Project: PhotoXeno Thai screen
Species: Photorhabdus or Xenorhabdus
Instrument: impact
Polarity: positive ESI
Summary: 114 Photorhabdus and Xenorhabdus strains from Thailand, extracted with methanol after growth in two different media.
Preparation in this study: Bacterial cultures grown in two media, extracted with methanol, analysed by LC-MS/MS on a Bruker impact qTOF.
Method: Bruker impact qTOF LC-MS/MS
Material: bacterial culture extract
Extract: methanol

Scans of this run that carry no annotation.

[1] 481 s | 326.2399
intense, 40-100% at m/z 118.064, 168.918, 196.132, 227.118, 245.079, 310.091, 324.243.
moderate, 10-40% at m/z 116.967, 121.083, 128.070, 131.000, 131.038, 134.981, 152.946, 170.095, 170.959, 183.149, 199.123, 203.087, 203.119, 245.135, 246.078, 252.094, 265.172, 267.184, 273.755, 282.103, 311.178.

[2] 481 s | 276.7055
intense, 40-100% at m/z 192.093, 220.088.
moderate, 10-40% at m/z 129.069, 203.084, 229.134, 235.112.
faint, 0-10% at m/z 105.033, 121.064, 128.063, 129.101, 130.064, 142.044, 147.081, 150.058, 151.000, 190.079, 191.085, 193.133, 196.133, 197.129, 201.104, 204.095, 205.102, 205.134, 217.133, 221.092, 230.146, 263.106.

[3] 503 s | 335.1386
intense, 40-100% at m/z 191.118.
moderate, 10-40% at m/z 163.087, 192.122, 289.138, 291.154.
faint, 0-10% at m/z 127.022, 128.052, 130.068, 135.090, 147.110, 150.090, 164.108, 176.107, 189.103, 204.124, 205.135, 206.138, 221.111, 241.130, 256.158, 257.167, 258.175, 259.175, 261.138, 270.187, 273.143, 292.156, 317.132.

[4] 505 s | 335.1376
intense, 40-100% at m/z 191.118.
moderate, 10-40% at m/z 192.121, 291.153.
faint, 0-10% at m/z 99.025, 120.080, 122.096, 128.051, 131.072, 150.092, 163.087, 164.106, 174.090, 190.111, 204.127, 205.134, 220.102, 221.110, 243.152, 255.150, 257.165, 258.172, 261.144, 289.137, 290.139, 292.155, 317.132, 318.135, 335.142.

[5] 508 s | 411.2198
intense, 40-100% at m/z 194.117, 218.115, 411.224.
moderate, 10-40% at m/z 195.120, 216.099.
faint, 0-10% at m/z 102.056, 105.068, 112.076, 120.080, 127.085, 138.128, 152.069, 155.085, 162.094, 182.117, 196.130, 204.138, 206.157, 210.123, 217.105, 219.117, 220.089, 229.152, 234.110, 236.123, 302.151, 353.187, 369.146.

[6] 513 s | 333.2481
intense, 40-100% at m/z 317.074.
moderate, 10-40% at m/z 175.034, 213.160, 220.132, 239.026, 270.184, 318.076, 326.246.
faint, 0-10% at m/z 105.069, 116.966, 142.084, 150.127, 171.150, 179.966, 188.071, 189.102, 197.976, 199.144, 220.166, 230.114, 236.029, 252.161, 260.199, 261.196, 264.076, 276.708, 292.168, 311.199.

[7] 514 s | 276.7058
intense, 40-100% at m/z 191.086, 192.093, 220.088.
moderate, 10-40% at m/z 190.077, 202.078, 203.085, 204.093, 205.101, 219.079.
faint, 0-10% at m/z 95.084, 97.060, 97.994, 105.033, 115.054, 129.070, 133.088, 134.955, 140.069, 142.041, 154.089, 155.062, 196.095, 196.133, 197.128, 219.104, 221.094, 231.080, 235.112.

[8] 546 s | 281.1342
intense, 40-100% at m/z 191.086, 192.093, 220.088.
moderate, 10-40% at m/z 193.097, 202.077, 203.085, 204.092, 205.100, 219.081, 221.091.
faint, 0-10% at m/z 105.032, 107.085, 109.100, 115.053, 127.052, 128.061, 135.080, 142.041, 143.046, 155.060, 178.078, 189.069, 190.078, 201.044, 206.103, 231.079, 235.112, 251.212.

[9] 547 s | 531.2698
intense, 40-100% at m/z 119.084, 175.032, 211.090.
moderate, 10-40% at m/z 101.001, 130.063, 133.063, 155.083, 181.169, 184.882, 192.119, 209.072, 211.155, 237.115, 274.129, 282.112, 283.982, 287.210, 302.098, 320.090, 325.079, 339.143, 340.195, 340.226, 344.156, 399.186, 418.930, 437.193, 441.252.

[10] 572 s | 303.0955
intense, 40-100% at m/z 134.955.
moderate, 10-40% at m/z 95.077, 97.006, 111.041, 111.072, 120.025, 121.094, 129.100, 130.067, 132.943, 136.075, 142.041, 146.037, 148.986, 160.046, 164.963, 165.953, 172.077, 193.093, 207.181, 209.039, 220.088, 231.081, 291.050, 294.173, 294.226, 300.175, 301.174.

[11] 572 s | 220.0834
intense, 40-100% at m/z 191.085, 192.092.
moderate, 10-40% at m/z 189.069, 190.079.
faint, 0-10% at m/z 97.990, 107.048, 114.046, 115.052, 116.054, 128.060, 130.006, 130.024, 134.957, 142.073, 143.048, 149.023, 152.060, 160.111, 165.069, 175.156, 177.135, 178.076, 190.099, 191.125, 193.097, 203.087, 204.093, 207.029.

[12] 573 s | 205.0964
intense, 40-100% at m/z 155.060, 190.078, 202.078, 203.085, 205.099.
moderate, 10-40% at m/z 114.045, 115.054, 127.054, 128.061, 142.040, 149.111, 165.070, 178.080, 179.086, 189.071, 191.086, 192.093, 202.122, 203.109.
faint, 0-10% at m/z 114.956, 120.079, 124.033, 130.066, 134.979, 136.064, 145.063, 162.976, 190.109.

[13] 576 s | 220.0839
intense, 40-100% at m/z 191.086, 192.091.
moderate, 10-40% at m/z 165.070, 190.077, 202.078, 203.087, 204.093.
faint, 0-10% at m/z 101.950, 106.051, 113.031, 114.049, 115.053, 118.940, 131.031, 132.027, 134.017, 134.956, 142.039, 143.048, 148.034, 189.070, 191.007, 192.006, 193.098, 201.069, 205.103, 209.018, 218.102.

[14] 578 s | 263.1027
intense, 40-100% at m/z 120.080, 160.099, 259.180.
moderate, 10-40% at m/z 136.931, 147.102, 159.092, 161.109, 163.086, 186.090, 187.087, 188.096, 189.101, 191.086, 192.091, 203.087, 220.090, 232.152, 244.156, 260.184.
faint, 0-10% at m/z 97.968, 115.052, 128.035, 131.059, 133.087, 134.960, 159.020, 173.108, 203.119.

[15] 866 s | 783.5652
intense, 40-100% at m/z 393.297, 413.266.
moderate, 10-40% at m/z 394.301, 414.270.
faint, 0-10% at m/z 281.173, 301.141, 395.303, 415.272.

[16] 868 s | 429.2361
intense, 40-100% at m/z 158.964, 226.951.
moderate, 10-40% at m/z 175.017, 175.036, 177.990, 184.891, 193.124, 203.181, 211.027, 229.111, 279.084, 282.241, 393.295, 426.328, 427.250, 427.339.
faint, 0-10% at m/z 127.105, 189.020, 203.909, 301.134, 303.154, 315.117, 355.349, 365.107, 389.084, 425.398, 426.445, 429.234.

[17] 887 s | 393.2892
intense, 40-100% at m/z 149.023, 175.033, 281.172.
moderate, 10-40% at m/z 150.027, 282.174.
faint, 0-10% at m/z 105.069, 135.000, 151.032, 158.966, 167.037, 176.038, 177.048, 186.887, 191.004, 193.023, 195.125, 203.086, 226.949, 236.979, 269.059, 273.113, 329.241, 335.181, 390.314, 391.189, 391.321.
